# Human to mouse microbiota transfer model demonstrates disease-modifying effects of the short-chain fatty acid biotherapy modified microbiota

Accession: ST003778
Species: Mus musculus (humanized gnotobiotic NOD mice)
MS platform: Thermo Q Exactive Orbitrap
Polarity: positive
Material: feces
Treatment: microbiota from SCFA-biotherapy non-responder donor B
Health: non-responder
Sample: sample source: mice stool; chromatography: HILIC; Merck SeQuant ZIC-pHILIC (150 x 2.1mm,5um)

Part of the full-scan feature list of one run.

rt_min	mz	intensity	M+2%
6.37	238.1290	2.5e6	-
6.37	285.1567	1.7e6	-
6.39	100.0785	1.8e6	-
6.39	104.0707	1.2e6	-
6.40	156.0658	2.2e6	-
6.40	216.0871	1.2e6	-
6.42	224.1034	3.7e6	-
6.42	220.1184	1.4e6	-
6.43	225.0764	3.3e6	-
6.43	203.0918	1.7e6	-
6.43	338.1392	1.4e6	-
6.43	118.0864	1.4e6	-
6.43	322.1440	1.4e6	-
6.43	332.1329	1.2e6	-
6.46	323.1244	1.4e6	-
6.48	158.0816	3.8e6	-
6.48	180.0660	1.3e6	-
6.48	100.0689	1.3e6	-
6.51	266.1245	2.0e6	-
6.58	274.1010	1.6e6	-
6.58	192.1388	1.3e6	-
6.61	452.1544	1.2e6	-
6.64	218.1029	1.6e6	-
6.64	334.0897	1.5e6	-
6.67	134.0814	5.8e6	-
6.90	295.0807	1.7e6	-
6.98	276.1961	1.8e6	-
7.44	271.0612	3.9e6	-
7.44	452.3225	1.6e6	-
7.44	518.3491	1.6e6	-
7.45	144.9825	3.5e6	-
7.48	146.9807	1.9e6	-
7.51	424.3066	1.6e6	-
7.51	309.2067	1.5e6	-
7.51	240.0695	1.3e6	-
7.53	362.2543	4.4e6	-
7.53	325.0922	2.0e6	-
7.53	444.2596	1.3e6	-
7.53	603.3036	1.2e6	-
7.53	229.1440	1.2e6	-
7.54	351.1551	3.9e6	-
7.54	273.0857	1.9e6	-
7.54	510.3279	1.9e6	-
7.54	293.2119	1.6e6	-
7.54	630.2985	1.4e6	-
7.54	402.2490	1.2e6	-
7.56	524.3721	1.8e6	-
7.56	453.8460	1.6e6	-
7.56	325.1548	1.5e6	-
7.57	387.2495	6.1e6	-
7.57	945.5061	4.2e6	-
7.57	239.1397	3.8e6	-
7.57	639.3245	3.0e6	-
7.57	279.1348	3.0e6	-
7.57	621.3137	2.1e6	-
7.57	217.1554	1.3e6	-
7.57	381.1179	1.2e6	-
7.59	496.3409	5.3e6	-
7.59	701.4944	3.5e6	-
7.59	556.2987	2.6e6	-
7.59	421.1628	1.4e6	-
7.61	336.1441	2.9e6	-
7.61	237.1238	2.8e6	-
7.61	355.1870	2.5e6	-
7.61	377.1921	2.5e6	-
7.61	348.1444	2.4e6	-
7.61	369.1673	2.3e6	-
7.61	277.1185	2.2e6	-
7.61	165.0552	2.0e6	-
7.61	329.1139	1.9e6	-
7.61	307.1515	1.7e6	-
7.61	452.1566	1.6e6	-
7.61	422.1449	1.4e6	-
7.61	392.1343	1.3e6	-
7.61	436.1608	1.2e6	-
7.62	322.1428	6.1e6	-
7.62	450.1775	5.3e6	-
7.62	370.1491	4.0e6	-
7.62	281.0923	3.9e6	-
7.62	302.3061	3.4e6	-
7.62	372.1653	3.4e6	-
7.62	364.1389	3.4e6	-
7.62	431.2178	3.0e6	-
7.62	337.1401	2.9e6	-
7.62	350.1232	2.8e6	-
7.62	408.1659	2.7e6	-
7.62	396.1660	2.7e6	-
7.62	366.1555	2.6e6	-
7.62	345.1180	2.5e6	-
7.62	434.1808	2.3e6	-
7.62	396.1292	2.1e6	-
7.62	438.1767	2.0e6	-
7.62	320.1129	2.0e6	-
7.62	422.1825	2.0e6	-
7.62	432.1669	1.8e6	-
7.62	426.1763	1.7e6	-
7.62	473.2147	1.5e6	-
7.62	291.1334	1.3e6	-
7.62	433.1654	1.2e6	-
7.62	407.1810	1.2e6	-
7.64	310.1285	6.0e6	-
7.64	337.1758	5.9e6	-
7.64	340.1380	5.6e6	-
7.64	426.2628	5.3e6	-
7.64	300.1435	5.1e6	-
7.64	266.1245	5.1e6	-
7.64	298.0971	5.0e6	-
7.64	354.1543	4.9e6	-
7.64	326.2696	4.7e6	-
7.64	306.1337	4.7e6	-
7.64	154.0868	4.3e6	-
7.64	336.2540	4.3e6	-
7.64	296.1486	4.1e6	-
7.64	196.1340	3.9e6	-
7.64	330.1545	3.8e6	-
7.64	368.1703	3.8e6	-
7.64	280.1177	3.7e6	-
7.64	468.1869	3.6e6	-
7.64	208.1340	3.6e6	-
7.64	334.2384	3.4e6	-
7.64	287.1394	3.3e6	-
7.64	338.1607	3.1e6	-
7.64	414.3225	3.1e6	-
7.64	290.1392	2.9e6	-
7.64	304.1186	2.9e6	-
7.64	308.1488	2.9e6	-
7.64	338.1375	2.8e6	-
7.64	400.2699	2.8e6	-
7.64	301.1185	2.8e6	-
7.64	333.1447	2.8e6	-
7.64	307.1661	2.7e6	-
7.64	366.1309	2.7e6	-
7.64	308.2588	2.6e6	-
7.64	356.1705	2.6e6	-
7.64	327.1077	2.6e6	-
7.64	278.1242	2.6e6	-
7.64	365.1713	2.5e6	-
7.64	268.1304	2.5e6	-
7.64	349.1759	2.4e6	-
7.64	436.2705	2.4e6	-
7.64	318.1342	2.4e6	-
7.64	380.1712	2.3e6	-
7.64	466.1716	2.2e6	-
7.64	238.1292	2.2e6	-
7.64	512.2047	2.0e6	-
7.64	412.3069	2.0e6	-
7.64	302.1601	2.0e6	-
7.64	425.1931	2.0e6	-
7.64	212.1286	1.9e6	-
7.64	442.3177	1.9e6	-
7.64	545.2920	1.9e6	-
7.64	410.1813	1.9e6	-
7.64	198.1133	1.9e6	-
7.64	287.1973	1.9e6	-
7.64	379.1024	1.9e6	-
7.64	398.1814	1.8e6	-
7.64	316.1186	1.8e6	-
7.64	433.1986	1.8e6	-
7.64	256.1547	1.8e6	-
7.64	437.1928	1.8e6	-
7.64	351.1927	1.8e6	-
7.64	124.0761	1.7e6	-
7.64	375.1555	1.7e6	-
7.64	299.1603	1.7e6	-
7.64	393.1678	1.7e6	-
7.64	346.1288	1.7e6	-
7.64	234.1132	1.7e6	-
7.64	585.2936	1.7e6	-
7.64	390.1552	1.7e6	-
7.64	345.1818	1.6e6	-
7.64	304.1546	1.6e6	-
7.64	340.1749	1.6e6	-
7.64	410.1449	1.6e6	-
7.64	230.1171	1.6e6	-
7.64	376.1393	1.5e6	-
7.64	409.1982	1.4e6	-
7.64	310.1646	1.4e6	-
7.64	272.1263	1.4e6	-
7.64	292.1545	1.3e6	-
7.64	298.1645	1.3e6	-
7.64	406.1495	1.3e6	-
7.64	447.1307	1.3e6	-
7.64	279.1707	1.3e6	-
7.64	320.1489	1.2e6	-
7.64	232.0977	1.2e6	-
7.64	397.1978	1.2e6	-
7.65	258.1458	5.3e6	-
7.65	323.1603	5.1e6	-
7.65	460.2913	4.9e6	-
7.65	452.3124	4.5e6	-
7.65	127.0506	4.4e6	-
7.65	430.3171	4.0e6	-
7.65	416.3376	3.7e6	-
7.65	332.1503	3.7e6	-
7.65	363.1544	3.6e6	-
7.65	310.1474	3.5e6	-
7.65	384.2866	3.4e6	-
7.65	199.1084	3.3e6	-
7.65	231.1709	3.3e6	-
7.65	250.1443	3.2e6	-
7.65	220.0980	3.2e6	-
7.65	361.1401	3.2e6	-
7.65	448.2804	3.2e6	-
7.65	323.1238	3.1e6	-
7.65	330.2642	3.1e6	-
7.65	308.1124	3.1e6	-
7.65	379.1507	3.1e6	-
7.65	224.1287	3.0e6	-
7.65	360.2748	3.0e6	-
7.65	184.1089	2.9e6	-
7.65	368.2919	2.8e6	-
7.65	416.2664	2.8e6	-
7.65	262.1078	2.8e6	-
7.65	332.1986	2.8e6	-
7.65	434.2573	2.8e6	-
7.65	428.3021	2.7e6	-
7.65	317.1137	2.7e6	-
7.65	293.1499	2.7e6	-
7.65	304.2281	2.6e6	-
7.65	246.1130	2.5e6	-
7.65	389.1705	2.5e6	-
7.65	391.2085	2.5e6	-
7.65	450.2967	2.3e6	-
7.65	154.0978	2.3e6	-
7.65	309.1807	2.3e6	-
7.65	200.1400	2.2e6	-
7.65	359.2309	2.1e6	-
7.65	290.2121	2.1e6	-
7.65	252.1597	2.0e6	-
7.65	432.2430	2.0e6	-
7.65	432.3325	1.9e6	-
7.65	477.1423	1.9e6	-
7.65	395.1826	1.9e6	-
7.65	496.3043	1.8e6	-
7.65	361.1752	1.8e6	-
7.65	188.1288	1.8e6	-
7.65	215.1396	1.8e6	-
7.65	326.2088	1.7e6	-
7.65	416.1921	1.7e6	-
7.65	336.2298	1.7e6	-
7.65	305.1501	1.7e6	-
7.65	350.2081	1.7e6	-
7.65	328.1755	1.6e6	-
7.65	298.1426	1.6e6	-
7.65	362.1436	1.6e6	-
7.65	547.3073	1.5e6	-
7.65	273.1228	1.5e6	-
7.65	428.2652	1.3e6	-
7.65	479.2126	1.3e6	-
7.65	268.1544	1.3e6	-
7.65	420.1665	1.3e6	-
7.65	447.1774	1.2e6	-
7.67	321.2177	4.9e6	-
7.67	295.1654	4.6e6	-
7.67	254.1391	4.5e6	-
7.67	278.1387	4.0e6	-
7.67	341.1700	3.4e6	-
7.67	466.2924	3.2e6	-
7.67	264.1230	3.1e6	-
7.67	358.1492	3.0e6	-
7.67	266.1393	2.7e6	-
7.67	435.2237	2.6e6	-
7.67	384.1645	2.5e6	-
7.67	263.1395	2.5e6	-
7.67	347.1606	2.5e6	-
7.67	443.1615	2.3e6	-
7.67	484.3027	2.3e6	-
7.67	264.0869	2.1e6	-
7.67	238.1555	2.1e6	-
7.67	192.1027	1.9e6	-
7.67	378.1551	1.9e6	-
7.67	394.1502	1.9e6	-
7.67	242.1394	1.8e6	-
7.67	302.1032	1.7e6	-
7.67	424.1609	1.7e6	-
7.67	312.1932	1.5e6	-
7.67	343.1300	1.5e6	-
7.67	414.1760	1.5e6	-
7.67	419.1826	1.3e6	-
7.67	381.2028	1.2e6	-
7.67	332.1141	1.2e6	-
7.68	210.1132	3.7e6	-
7.68	174.1130	3.2e6	-
7.68	186.1132	3.1e6	-
7.68	307.1288	2.5e6	-
7.68	535.2775	1.8e6	-
7.68	367.1867	1.3e6	-
7.68	409.1650	1.3e6	-
7.70	246.1706	5.7e6	-
7.70	327.1539	5.1e6	-
7.70	276.1083	2.8e6	-
7.70	321.1446	2.6e6	-
7.70	364.2239	2.4e6	-
7.70	350.1736	2.3e6	-
7.70	293.1135	1.7e6	-
7.70	327.1925	1.6e6	-
7.70	313.1193	1.5e6	-
7.71	367.1500	6.1e6	-
7.71	269.0662	6.0e6	-
7.71	248.0923	5.9e6	-
7.71	235.1698	5.7e6	-
7.71	258.1339	5.5e6	-
7.71	265.1184	3.6e6	-
7.71	271.1906	3.5e6	-
7.71	223.1699	3.3e6	-
7.71	395.0979	2.3e6	-
7.71	248.1035	2.2e6	-
7.71	235.1082	2.1e6	-
7.71	133.1015	1.6e6	-
7.71	218.1393	1.4e6	-
7.73	233.1501	5.6e6	-
7.73	298.1275	4.7e6	-
7.73	308.1729	4.4e6	-
7.73	226.1192	3.4e6	-
7.73	284.1266	3.3e6	-
7.73	283.1082	3.3e6	-
7.73	263.1036	2.6e6	-
7.73	118.0866	2.1e6	-
7.73	142.0980	2.0e6	-
7.73	319.2024	1.9e6	-
7.73	217.0714	1.9e6	-
7.73	298.1777	1.7e6	-
7.73	450.2247	1.4e6	-
7.74	285.1440	5.7e6	-
7.74	339.1547	4.1e6	-
7.74	255.1460	3.7e6	-
7.74	658.1986	3.6e6	-
7.74	353.1706	2.6e6	-
7.74	156.0660	2.5e6	-
7.74	278.1020	2.5e6	-
7.74	295.0795	2.4e6	-
7.74	238.1192	2.3e6	-
7.74	162.0766	1.9e6	-
7.74	200.1288	1.7e6	-
7.76	152.0710	4.2e6	-
7.76	408.3115	3.6e6	-
7.76	178.0868	2.8e6	-
7.76	385.2134	2.5e6	-
7.76	269.1284	2.4e6	-
7.76	345.1147	2.4e6	-
7.76	248.1497	2.3e6	-
7.76	195.0659	1.5e6	-
7.76	220.1086	1.4e6	-
7.76	348.1654	1.4e6	-
7.76	201.0765	1.3e6	-
7.76	108.0447	1.3e6	-
7.76	240.0982	1.2e6	-
7.77	311.1605	5.7e6	-
7.77	216.1238	4.7e6	-
7.77	322.1275	3.6e6	-
7.77	339.1073	3.1e6	-
7.77	278.1132	3.1e6	-
7.77	230.1392	2.9e6	-
7.77	98.0602	2.9e6	-
7.77	214.1193	2.8e6	-
7.77	174.1494	2.1e6	-
7.77	373.2743	1.7e6	-
7.77	149.0715	1.6e6	-
7.77	415.1273	1.6e6	-
7.77	213.0768	1.2e6	-
7.79	362.1238	3.8e6	-
7.79	406.1718	2.4e6	-
7.79	276.0885	2.0e6	-
7.79	642.8690	1.5e6	-
7.79	179.0709	1.5e6	-
7.80	266.1026	6.1e6	-
7.80	140.0822	5.3e6	-
7.80	251.1031	2.6e6	-
7.80	344.1332	2.5e6	-
7.80	421.2092	2.4e6	-
7.80	255.1069	2.0e6	-
7.80	262.0941	1.9e6	-
7.80	224.1131	1.9e6	-
7.80	289.1118	1.5e6	-
7.80	268.0819	1.4e6	-
7.80	264.1089	1.2e6	-
7.82	368.1333	3.0e6	-
7.82	276.1232	2.9e6	-
7.82	290.1027	2.5e6	-
7.82	211.1082	2.3e6	-
7.82	369.1778	2.0e6	-
7.82	405.1663	1.9e6	-
7.82	467.2034	1.8e6	-
7.82	411.1790	1.3e6	-
7.82	383.2188	1.2e6	-
7.83	206.0931	6.2e6	-
7.83	239.1026	3.8e6	-
7.83	255.0869	3.6e6	-
7.83	493.1419	1.7e6	-
7.83	394.1973	1.3e6	-
7.85	255.1341	4.2e6	-
7.85	283.1288	2.3e6	-
7.85	235.1193	2.3e6	-
7.85	331.1507	1.7e6	-
7.85	207.0660	1.2e6	-
7.86	247.1293	1.3e6	-
7.88	166.0867	4.1e6	-
7.88	225.1067	2.0e6	-
7.88	598.2873	1.2e6	-
7.89	260.0922	3.8e6	-
